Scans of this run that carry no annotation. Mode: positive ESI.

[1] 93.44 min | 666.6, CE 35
(219.8 | 9),(255.1 | 7),(265.0 | 16),(281.2 | 11),(290.9 | 8),(326.7 | 11),(355.9 | 9),(367.5 | 18),(368.5 | 8),(387.4 | 7),(394.5 | 8),(416.3 | 8),(417.4 | 7),(434.2 | 15),(442.9 | 7),(476.3 | 14),(482.1 | 12),(498.4 | 16),(525.3 | 7),(553.4 | 7),(554.7 | 42),(559.3 | 10),(565.1 | 11),(595.8 | 10),(599.3 | 6),(603.1 | 15),(606.3 | 10),(609.5 | 15),(610.3 | 60),(613.5 | 9),(620.4 | 35),(623.9 | 11),(634.7 | 6),(642.7 | 7),(648.2 | 100),(648.9 | 18)

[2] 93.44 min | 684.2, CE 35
(220.9 | 5),(267.0 | 3),(280.9 | 4),(325.0 | 8),(341.0 | 61),(355.0 | 20),(358.7 | 4),(429.1 | 100),(665.5 | 6)

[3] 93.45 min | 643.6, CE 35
(217.0 | 4),(268.4 | 9),(285.2 | 5),(290.9 | 5),(298.1 | 7),(309.4 | 8),(329.1 | 4),(335.4 | 100),(336.3 | 27),(355.3 | 5),(356.3 | 10),(365.3 | 4),(370.3 | 5),(371.9 | 6),(374.5 | 6),(381.9 | 9),(389.5 | 9),(393.1 | 7),(422.8 | 5),(435.3 | 9),(437.2 | 8),(439.3 | 4),(443.1 | 6),(455.2 | 5),(523.0 | 7),(530.3 | 8),(562.6 | 5),(569.1 | 7),(579.4 | 8),(582.3 | 14),(597.2 | 24),(598.7 | 7),(608.4 | 6),(625.3 | 73),(626.5 | 21),(627.8 | 10)

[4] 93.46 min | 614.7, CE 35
(205.3 | 15),(227.1 | 73),(243.0 | 15),(264.1 | 15),(269.1 | 17),(271.1 | 22),(282.0 | 16),(307.4 | 84),(309.8 | 25),(333.5 | 20),(357.2 | 17),(359.1 | 29),(393.1 | 15),(397.9 | 14),(409.2 | 20),(447.0 | 21),(457.4 | 14),(465.2 | 14),(486.1 | 13),(496.2 | 12),(509.1 | 22),(517.3 | 27),(524.2 | 16),(530.3 | 13),(540.4 | 23),(547.2 | 42),(551.1 | 14),(565.1 | 14),(573.1 | 30),(577.5 | 15),(578.3 | 23),(579.0 | 18),(583.3 | 19),(584.4 | 21),(597.3 | 100),(605.1 | 14)

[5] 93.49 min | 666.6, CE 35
(224.0 | 14),(225.2 | 15),(309.3 | 10),(327.2 | 20),(337.3 | 11),(359.7 | 9),(374.7 | 8),(400.2 | 10),(407.1 | 14),(419.3 | 10),(427.3 | 19),(435.5 | 20),(443.3 | 14),(498.7 | 9),(520.1 | 13),(529.1 | 8),(538.6 | 9),(553.3 | 15),(554.3 | 41),(578.6 | 11),(582.6 | 16),(587.1 | 9),(591.3 | 9),(606.6 | 18),(609.3 | 31),(610.1 | 34),(610.8 | 12),(616.5 | 12),(620.2 | 8),(625.6 | 10),(634.1 | 22),(635.3 | 18),(639.1 | 23),(647.7 | 15),(648.6 | 100),(649.5 | 23)

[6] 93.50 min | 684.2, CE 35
(221.0 | 4),(251.1 | 6),(267.1 | 5),(325.0 | 8),(341.1 | 46),(355.2 | 15),(358.8 | 4),(429.0 | 100)

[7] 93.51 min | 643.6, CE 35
(239.3 | 4),(299.3 | 5),(308.1 | 9),(309.3 | 5),(323.5 | 12),(325.2 | 6),(335.3 | 100),(336.4 | 36),(361.3 | 3),(395.4 | 4),(422.4 | 8),(432.1 | 3),(439.3 | 4),(463.1 | 5),(471.0 | 4),(495.2 | 5),(552.9 | 3),(581.7 | 5),(586.9 | 7),(593.7 | 3),(597.1 | 4),(599.3 | 4),(602.4 | 7),(607.2 | 4),(607.8 | 4),(615.3 | 4),(625.5 | 36)

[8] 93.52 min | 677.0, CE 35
(223.0 | 8),(243.1 | 10),(270.7 | 8),(273.2 | 23),(293.1 | 11),(309.8 | 12),(328.3 | 8),(345.3 | 11),(349.4 | 8),(356.2 | 14),(377.1 | 12),(383.2 | 10),(396.3 | 7),(399.4 | 9),(455.2 | 16),(481.5 | 9),(503.7 | 12),(509.1 | 8),(511.7 | 11),(526.0 | 7),(555.3 | 9),(587.2 | 17),(605.0 | 10),(608.4 | 12),(617.8 | 15),(621.2 | 14),(627.4 | 13),(631.1 | 14),(632.4 | 16),(635.2 | 9),(640.2 | 10),(642.2 | 23),(643.4 | 10),(645.2 | 30),(658.2 | 78),(659.2 | 100)

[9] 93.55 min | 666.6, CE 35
(209.2 | 12),(253.1 | 15),(257.9 | 8),(276.9 | 9),(281.1 | 9),(327.4 | 17),(336.6 | 9),(337.3 | 14),(344.6 | 8),(415.5 | 19),(427.1 | 17),(436.5 | 6),(454.6 | 13),(478.2 | 21),(490.6 | 11),(501.2 | 6),(552.6 | 7),(558.6 | 12),(579.7 | 8),(581.2 | 26),(582.4 | 13),(591.3 | 12),(596.2 | 15),(598.9 | 9),(601.4 | 34),(604.4 | 12),(605.2 | 46),(607.4 | 17),(610.5 | 33),(620.3 | 10),(622.5 | 10),(630.7 | 11),(632.1 | 15),(648.0 | 68),(648.9 | 100),(649.7 | 6)

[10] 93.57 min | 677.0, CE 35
(205.2 | 13),(227.1 | 11),(351.3 | 16),(355.0 | 20),(383.3 | 14),(387.0 | 23),(399.2 | 13),(409.2 | 14),(419.5 | 12),(425.3 | 18),(436.2 | 11),(440.4 | 17),(445.3 | 14),(449.3 | 14),(469.0 | 15),(497.3 | 13),(515.1 | 12),(521.6 | 12),(526.0 | 18),(533.4 | 21),(535.4 | 27),(541.7 | 14),(557.6 | 13),(559.4 | 15),(591.2 | 17),(595.5 | 40),(599.7 | 21),(609.4 | 16),(625.4 | 26),(626.6 | 22),(630.1 | 17),(641.0 | 11),(658.0 | 100),(658.8 | 22),(659.5 | 22),(676.8 | 15)

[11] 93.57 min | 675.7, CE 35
(203.1 | 26),(229.2 | 27),(309.0 | 16),(321.1 | 40),(336.1 | 16),(349.3 | 54),(368.5 | 25),(390.5 | 20),(393.9 | 17),(415.0 | 33),(433.3 | 18),(481.6 | 24),(501.4 | 56),(513.5 | 24),(529.2 | 52),(539.8 | 27),(541.6 | 37),(545.4 | 21),(547.7 | 16),(557.9 | 40),(563.0 | 15),(566.4 | 54),(577.6 | 14),(578.4 | 23),(587.2 | 20),(601.6 | 27),(615.6 | 42),(617.8 | 25),(618.5 | 23),(625.2 | 45),(633.1 | 15),(657.8 | 100),(658.5 | 73),(660.2 | 23),(667.2 | 50),(675.8 | 29)

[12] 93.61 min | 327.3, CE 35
(129.9 | 4),(214.0 | 6),(228.1 | 5),(250.2 | 5),(282.1 | 8),(292.2 | 6),(310.2 | 100)

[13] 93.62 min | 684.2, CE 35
(207.0 | 4),(250.8 | 4),(281.0 | 4),(295.2 | 4),(325.1 | 4),(326.1 | 5),(340.5 | 5),(341.2 | 45),(342.1 | 31),(355.1 | 15),(356.1 | 7),(359.5 | 3),(429.0 | 68),(430.1 | 100),(446.1 | 6),(625.4 | 6),(626.1 | 3),(648.9 | 4),(666.4 | 6),(667.5 | 4)

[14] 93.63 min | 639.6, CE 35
(204.9 | 6),(249.3 | 11),(253.0 | 8),(259.2 | 6),(269.4 | 6),(271.1 | 6),(287.8 | 6),(303.1 | 6),(313.3 | 6),(333.6 | 14),(369.3 | 23),(371.2 | 25),(383.5 | 8),(387.2 | 32),(388.7 | 35),(389.3 | 71),(390.3 | 14),(396.1 | 9),(407.0 | 51),(431.4 | 6),(433.1 | 9),(493.3 | 8),(507.0 | 6),(509.2 | 9),(525.3 | 6),(549.5 | 6),(563.6 | 7),(569.8 | 6),(577.2 | 8),(579.6 | 6),(590.6 | 6),(593.1 | 23),(595.8 | 5),(611.6 | 36),(621.3 | 100),(622.0 | 10)

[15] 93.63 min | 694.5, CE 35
(607.4 | 7),(663.3 | 100),(676.3 | 3)

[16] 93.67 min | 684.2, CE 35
(207.0 | 6),(221.0 | 4),(250.9 | 5),(267.1 | 6),(282.2 | 3),(325.1 | 5),(326.1 | 6),(341.2 | 58),(342.0 | 35),(355.1 | 17),(356.1 | 14),(358.4 | 5),(429.0 | 99),(430.1 | 100),(524.7 | 3),(625.6 | 4),(666.5 | 4),(667.5 | 3)

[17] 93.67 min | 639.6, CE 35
(187.1 | 6),(190.7 | 4),(205.2 | 5),(255.0 | 5),(274.7 | 5),(299.3 | 9),(303.1 | 4),(309.3 | 5),(331.1 | 12),(333.5 | 4),(361.0 | 6),(369.3 | 13),(371.1 | 29),(387.1 | 23),(389.3 | 79),(397.9 | 5),(406.8 | 42),(411.0 | 5),(415.8 | 4),(425.3 | 4),(429.7 | 8),(456.3 | 4),(467.6 | 5),(469.4 | 5),(487.5 | 6),(495.7 | 6),(507.2 | 4),(509.3 | 4),(541.3 | 4),(546.6 | 5),(551.3 | 10),(557.3 | 4),(579.9 | 6),(593.1 | 6),(611.6 | 27),(621.5 | 100)

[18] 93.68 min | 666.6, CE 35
(253.1 | 11),(279.0 | 11),(287.8 | 12),(291.2 | 13),(320.1 | 17),(325.2 | 15),(327.3 | 46),(337.4 | 18),(338.1 | 17),(338.9 | 33),(355.2 | 16),(389.2 | 12),(399.4 | 22),(400.5 | 23),(416.2 | 13),(426.4 | 12),(427.4 | 12),(429.1 | 63),(439.1 | 58),(477.3 | 16),(479.4 | 37),(497.0 | 12),(505.2 | 16),(533.3 | 19),(554.2 | 23),(573.2 | 21),(579.2 | 29),(593.3 | 31),(600.4 | 15),(609.6 | 37),(621.0 | 60),(625.8 | 17),(631.7 | 41),(648.9 | 18),(649.6 | 100),(650.6 | 16)

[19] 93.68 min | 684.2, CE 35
(266.9 | 5),(281.1 | 7),(282.2 | 3),(285.2 | 3),(297.1 | 4),(311.9 | 4),(324.9 | 7),(326.2 | 5),(327.0 | 9),(341.1 | 48),(342.1 | 36),(343.1 | 28),(355.0 | 11),(356.1 | 7),(357.1 | 8),(360.4 | 7),(373.2 | 4),(389.2 | 4),(409.1 | 3),(429.1 | 72),(430.1 | 63),(431.0 | 100),(445.9 | 4),(447.0 | 3),(483.3 | 4),(490.0 | 3),(553.3 | 4),(623.5 | 4),(626.7 | 3),(640.2 | 4),(643.7 | 3),(667.7 | 25),(668.5 | 6)

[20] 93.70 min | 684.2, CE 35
(221.1 | 5),(250.9 | 7),(267.1 | 7),(267.9 | 4),(325.0 | 6),(326.2 | 6),(341.0 | 66),(342.1 | 29),(355.1 | 23),(356.0 | 9),(358.2 | 4),(358.9 | 6),(429.0 | 90),(430.0 | 100),(445.1 | 3),(446.1 | 3),(625.5 | 4),(667.5 | 8)

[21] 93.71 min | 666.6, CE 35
(195.2 | 46),(250.2 | 32),(277.3 | 66),(295.1 | 68),(311.2 | 32),(334.9 | 57),(357.5 | 34),(365.4 | 60),(387.1 | 32),(401.6 | 43),(408.2 | 31),(417.6 | 39),(428.9 | 76),(439.5 | 62),(451.3 | 39),(461.5 | 36),(469.3 | 97),(470.1 | 76),(471.5 | 33),(493.8 | 42),(503.2 | 34),(505.5 | 28),(517.1 | 49),(519.4 | 100),(535.4 | 94),(537.5 | 32),(572.5 | 56),(593.3 | 69),(611.5 | 38),(623.6 | 49),(626.1 | 58),(633.6 | 33),(636.5 | 76),(648.9 | 86),(649.6 | 89),(650.3 | 95)

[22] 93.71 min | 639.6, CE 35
(265.0 | 5),(285.2 | 3),(295.2 | 5),(307.2 | 4),(312.6 | 3),(333.4 | 3),(336.3 | 5),(343.2 | 4),(365.2 | 4),(369.2 | 25),(371.3 | 13),(387.0 | 13),(388.8 | 19),(389.4 | 48),(391.3 | 6),(405.1 | 4),(406.3 | 22),(407.1 | 34),(418.9 | 4),(425.2 | 4),(442.5 | 4),(449.5 | 10),(531.0 | 6),(561.3 | 3),(563.1 | 10),(566.9 | 6),(568.0 | 4),(571.1 | 6),(577.4 | 5),(583.4 | 8),(592.9 | 5),(595.1 | 14),(608.3 | 5),(611.3 | 17),(611.9 | 10),(621.4 | 100)

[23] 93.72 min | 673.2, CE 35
(254.3 | 27),(264.1 | 34),(265.3 | 11),(291.4 | 19),(294.1 | 11),(309.3 | 11),(313.3 | 18),(318.9 | 12),(327.4 | 17),(331.1 | 9),(336.1 | 20),(349.4 | 17),(355.3 | 24),(367.5 | 11),(381.2 | 10),(383.6 | 11),(385.2 | 12),(391.4 | 13),(415.5 | 20),(420.0 | 19),(431.1 | 16),(459.6 | 10),(474.4 | 12),(478.1 | 12),(555.4 | 25),(569.2 | 41),(587.2 | 19),(605.3 | 49),(609.5 | 10),(615.7 | 71),(623.9 | 11),(638.1 | 11),(640.8 | 11),(654.5 | 100),(655.3 | 53),(656.1 | 10)

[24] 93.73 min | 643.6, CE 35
(192.8 | 13),(193.9 | 8),(235.3 | 7),(251.0 | 12),(256.8 | 9),(263.1 | 10),(271.2 | 12),(335.4 | 100),(336.5 | 84),(337.4 | 34),(338.7 | 10),(340.5 | 16),(364.2 | 9),(373.1 | 19),(394.2 | 9),(420.2 | 9),(451.1 | 10),(460.7 | 23),(474.3 | 9),(481.5 | 21),(493.5 | 16),(517.1 | 8),(531.4 | 12),(535.0 | 15),(557.0 | 13),(559.0 | 11),(566.4 | 15),(574.6 | 11),(580.1 | 12),(591.4 | 10),(593.1 | 16),(598.6 | 38),(609.2 | 14),(612.6 | 10),(626.4 | 60),(627.3 | 62)

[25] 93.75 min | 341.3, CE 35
(112.9 | 10),(121.0 | 6),(135.0 | 4),(143.0 | 4),(144.9 | 3),(158.9 | 3),(169.0 | 4),(173.0 | 7),(187.0 | 6),(195.0 | 6),(247.2 | 4),(266.9 | 31),(305.2 | 6),(323.3 | 100),(325.1 | 8)

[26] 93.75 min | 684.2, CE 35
(207.1 | 3),(282.9 | 3),(327.1 | 8),(341.1 | 21),(342.1 | 23),(343.1 | 33),(345.1 | 3),(355.0 | 16),(356.0 | 6),(357.1 | 14),(358.8 | 7),(359.8 | 3),(429.0 | 37),(430.0 | 39),(431.0 | 100),(626.4 | 3),(653.2 | 3),(667.2 | 10)

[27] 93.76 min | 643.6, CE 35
(207.2 | 10),(234.1 | 9),(235.1 | 10),(267.3 | 12),(287.1 | 9),(297.1 | 9),(309.4 | 34),(319.5 | 14),(329.1 | 22),(331.2 | 9),(335.4 | 78),(336.4 | 81),(337.4 | 30),(345.1 | 14),(364.4 | 15),(365.5 | 18),(421.4 | 10),(435.6 | 9),(446.9 | 16),(459.5 | 18),(462.9 | 14),(470.7 | 21),(523.4 | 10),(538.4 | 9),(549.4 | 38),(559.2 | 20),(567.5 | 28),(570.7 | 18),(577.3 | 86),(581.3 | 11),(584.4 | 25),(586.0 | 13),(595.3 | 35),(597.9 | 17),(608.4 | 37),(626.3 | 100)

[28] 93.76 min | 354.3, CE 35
(266.9 | 4),(295.1 | 7),(313.1 | 100),(331.1 | 35),(336.3 | 16),(337.1 | 4)

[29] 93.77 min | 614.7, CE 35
(227.3 | 83),(281.1 | 39),(283.1 | 23),(291.2 | 18),(307.3 | 59),(308.9 | 43),(310.6 | 21),(323.0 | 30),(333.3 | 73),(341.5 | 19),(351.0 | 15),(357.0 | 32),(358.0 | 49),(359.6 | 52),(383.1 | 26),(385.3 | 18),(392.7 | 21),(409.9 | 20),(415.2 | 22),(436.8 | 19),(443.0 | 19),(455.1 | 19),(460.7 | 20),(488.3 | 29),(496.8 | 30),(525.0 | 27),(556.1 | 15),(556.7 | 21),(557.4 | 25),(562.9 | 18),(565.3 | 32),(568.2 | 28),(569.4 | 20),(583.3 | 40),(596.0 | 67),(597.4 | 100)

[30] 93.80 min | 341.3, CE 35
(112.9 | 8),(121.0 | 4),(142.9 | 5),(144.9 | 4),(168.9 | 4),(173.0 | 7),(194.9 | 6),(211.0 | 5),(247.3 | 7),(266.9 | 18),(323.2 | 100),(324.9 | 6)

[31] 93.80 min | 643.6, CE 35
(231.5 | 15),(239.3 | 14),(268.0 | 18),(279.0 | 16),(306.4 | 13),(335.5 | 100),(336.4 | 40),(363.3 | 10),(370.9 | 14),(373.0 | 11),(411.2 | 24),(445.7 | 15),(451.3 | 19),(463.9 | 17),(468.8 | 17),(481.0 | 11),(495.5 | 11),(500.2 | 28),(520.8 | 12),(521.6 | 13),(527.6 | 10),(537.1 | 14),(557.8 | 26),(559.1 | 19),(570.2 | 16),(573.3 | 14),(577.5 | 26),(598.4 | 12),(599.1 | 13),(600.3 | 17),(602.1 | 12),(603.2 | 35),(612.3 | 15),(626.4 | 53),(627.4 | 26),(643.8 | 14)

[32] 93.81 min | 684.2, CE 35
(251.0 | 5),(252.1 | 3),(267.0 | 6),(268.0 | 4),(324.9 | 5),(326.9 | 4),(341.0 | 41),(342.1 | 26),(343.1 | 36),(355.1 | 14),(356.2 | 5),(357.1 | 8),(358.3 | 4),(359.8 | 3),(429.0 | 55),(430.0 | 46),(430.9 | 100),(447.2 | 4),(491.2 | 3),(625.9 | 4),(639.3 | 4),(643.7 | 3),(667.3 | 11)

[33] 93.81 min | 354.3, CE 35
(295.1 | 7),(313.1 | 100),(319.3 | 6),(331.1 | 45),(336.3 | 18),(337.3 | 6)

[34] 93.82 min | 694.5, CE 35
(607.4 | 5),(663.4 | 100)

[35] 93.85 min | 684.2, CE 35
(251.0 | 3),(267.0 | 5),(281.0 | 5),(325.1 | 6),(341.1 | 55),(355.1 | 15),(358.7 | 8),(429.0 | 100),(666.9 | 4)

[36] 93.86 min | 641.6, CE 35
(207.0 | 5),(248.3 | 8),(253.1 | 8),(279.0 | 7),(281.2 | 3),(303.5 | 3),(320.2 | 10),(335.5 | 100),(336.4 | 9),(337.5 | 8),(351.2 | 8),(354.9 | 5),(409.5 | 3),(415.3 | 5),(422.5 | 9),(445.9 | 3),(456.1 | 12),(469.1 | 5),(476.8 | 4),(502.4 | 3),(511.3 | 5),(529.5 | 3),(540.2 | 4),(567.6 | 8),(568.3 | 6),(588.6 | 3),(593.3 | 10),(594.4 | 5),(599.8 | 7),(602.0 | 4),(609.4 | 3),(612.1 | 3),(625.3 | 41),(626.3 | 12)

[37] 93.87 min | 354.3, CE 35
(295.3 | 7),(313.2 | 100),(319.2 | 3),(331.1 | 32),(336.2 | 24),(337.3 | 7)

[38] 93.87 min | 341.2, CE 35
(113.0 | 6),(120.9 | 5),(135.0 | 4),(143.0 | 6),(144.9 | 4),(148.9 | 3),(169.0 | 5),(173.0 | 10),(183.0 | 4),(186.9 | 6),(194.8 | 7),(211.1 | 5),(245.4 | 4),(247.3 | 7),(266.9 | 22),(299.3 | 5),(305.3 | 9),(323.2 | 100),(325.1 | 5)

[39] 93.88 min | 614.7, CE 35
(227.2 | 16),(251.0 | 12),(253.4 | 47),(266.8 | 22),(281.4 | 12),(283.2 | 20),(289.2 | 15),(307.4 | 100),(308.5 | 15),(309.1 | 13),(322.2 | 24),(333.6 | 17),(356.3 | 25),(357.2 | 17),(358.1 | 20),(359.1 | 45),(385.5 | 16),(395.2 | 16),(410.4 | 21),(437.6 | 13),(477.1 | 18),(520.4 | 13),(535.6 | 14),(543.5 | 26),(547.2 | 52),(554.2 | 21),(561.0 | 20),(564.9 | 42),(567.7 | 16),(568.3 | 30),(578.8 | 11),(579.6 | 22),(583.4 | 48),(596.1 | 56),(597.3 | 86),(614.5 | 14)

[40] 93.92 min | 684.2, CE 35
(221.1 | 4),(267.0 | 6),(325.1 | 7),(341.1 | 45),(355.0 | 19),(358.6 | 7),(429.1 | 100),(665.5 | 3)

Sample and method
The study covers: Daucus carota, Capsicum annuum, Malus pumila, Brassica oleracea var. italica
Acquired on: LTQ-FT (Thermo Fisher Scientific)
Sample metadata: tissue: peeled bulb; isolate: KDRI2022_SE62_KP012; organism: Allium cepa
Title: LC-MS analysis of 15 vegetables and fruits
Accession: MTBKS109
